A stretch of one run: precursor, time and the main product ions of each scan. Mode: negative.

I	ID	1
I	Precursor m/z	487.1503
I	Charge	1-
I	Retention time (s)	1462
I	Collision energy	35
[213.1335 4], [236.2165 10], [252.1152 8], [256.2174 5], [274.1552 3], [280.1969 6],
[296.1378 19], [300.2735 4], [314.1893 68], [322.0770 4], [338.2107 3], [340.1453 80],
[342.1443 9], [355.2686 7], [358.1116 26], [409.4000 17], [419.0734 10], [435.3116 23],
[443.2392 43], [456.3558 4], [469.2559 100], [470.2802 7]
END

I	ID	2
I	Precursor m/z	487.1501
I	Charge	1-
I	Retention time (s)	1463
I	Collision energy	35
[170.0923 3], [224.0771 5], [236.0394 10], [251.9683 4], [256.1823 4], [262.1559 5],
[274.1974 4], [280.1088 8], [296.2015 13], [300.2372 7], [314.2054 39], [322.1396 5],
[340.2273 69], [342.0970 14], [355.1904 6], [358.1320 26], [409.3427 12], [419.1229 10],
[435.3194 30], [443.2863 35], [469.1810 100], [470.3259 6]
END

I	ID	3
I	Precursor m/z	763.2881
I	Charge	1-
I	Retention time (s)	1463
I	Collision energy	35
[225.1816 15], [347.1051 90], [433.0038 100], [435.9282 42], [533.4661 36], [537.2000 100],
[538.4558 32], [559.6315 45], [598.0225 72], [633.2241 28], [689.8143 24], [726.4510 21],
[727.2106 22], [744.0715 48]
END

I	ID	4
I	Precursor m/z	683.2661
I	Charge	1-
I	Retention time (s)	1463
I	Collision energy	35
[353.2487 37], [518.1025 100], [665.2065 4]
END

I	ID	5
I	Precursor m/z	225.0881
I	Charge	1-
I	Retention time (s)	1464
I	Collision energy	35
[181.0417 100]
END

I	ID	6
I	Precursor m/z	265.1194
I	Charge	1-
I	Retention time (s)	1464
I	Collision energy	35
[164.0485 4], [177.0814 7], [221.1229 100]
END

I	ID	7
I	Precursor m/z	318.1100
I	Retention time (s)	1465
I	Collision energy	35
[119.0311 7], [123.0424 2], [136.0552 6], [145.0815 4], [151.0256 2], [154.0161 30],
[163.0343 9], [166.0451 6], [180.0297 8], [181.0698 23], [194.0920 46], [217.0717 4],
[220.1636 7], [238.1097 77], [256.1351 4], [274.2456 100], [300.0964 83]
END

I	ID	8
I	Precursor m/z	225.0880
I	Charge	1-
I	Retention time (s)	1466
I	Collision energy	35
[181.0488 100], [207.0982 2]
END

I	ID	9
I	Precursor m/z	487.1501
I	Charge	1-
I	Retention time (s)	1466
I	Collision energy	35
[145.9186 9], [213.1759 6], [236.1982 11], [241.2195 7], [262.2618 3], [280.1930 9],
[296.1586 14], [300.2246 9], [305.2236 3], [314.1266 54], [340.0784 86], [342.3096 7],
[355.2830 16], [358.1068 25], [409.3506 14], [419.1639 10], [435.2888 44], [441.2304 4],
[443.3718 27], [468.5136 7], [469.1998 100], [470.1433 12]
END

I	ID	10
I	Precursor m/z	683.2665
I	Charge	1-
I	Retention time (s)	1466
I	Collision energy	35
[353.2420 45], [518.2018 100], [621.3416 2], [665.3929 2]
END

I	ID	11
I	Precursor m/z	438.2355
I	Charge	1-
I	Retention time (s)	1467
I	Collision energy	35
[127.0660 3], [180.0772 3], [195.0445 4], [198.1724 8], [206.2082 5], [224.2093 10],
[242.2097 26], [274.1735 6], [292.1780 100], [377.3591 4], [392.2151 4], [420.3885 33]
END

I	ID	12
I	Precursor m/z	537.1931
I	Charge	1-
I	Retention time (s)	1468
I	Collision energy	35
[183.9910 4], [201.9946 7], [219.9226 53], [226.0795 25], [243.9250 4], [326.9750 7],
[344.9876 100], [345.9189 2], [387.1246 8], [436.2609 22], [446.8103 71]
END

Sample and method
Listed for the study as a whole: food metagenome, blank sample
MS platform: LTQ-FT (Thermo Fisher Scientific)
Sample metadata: organism: food metagenome; food: Cheese (Parmesan)
Study: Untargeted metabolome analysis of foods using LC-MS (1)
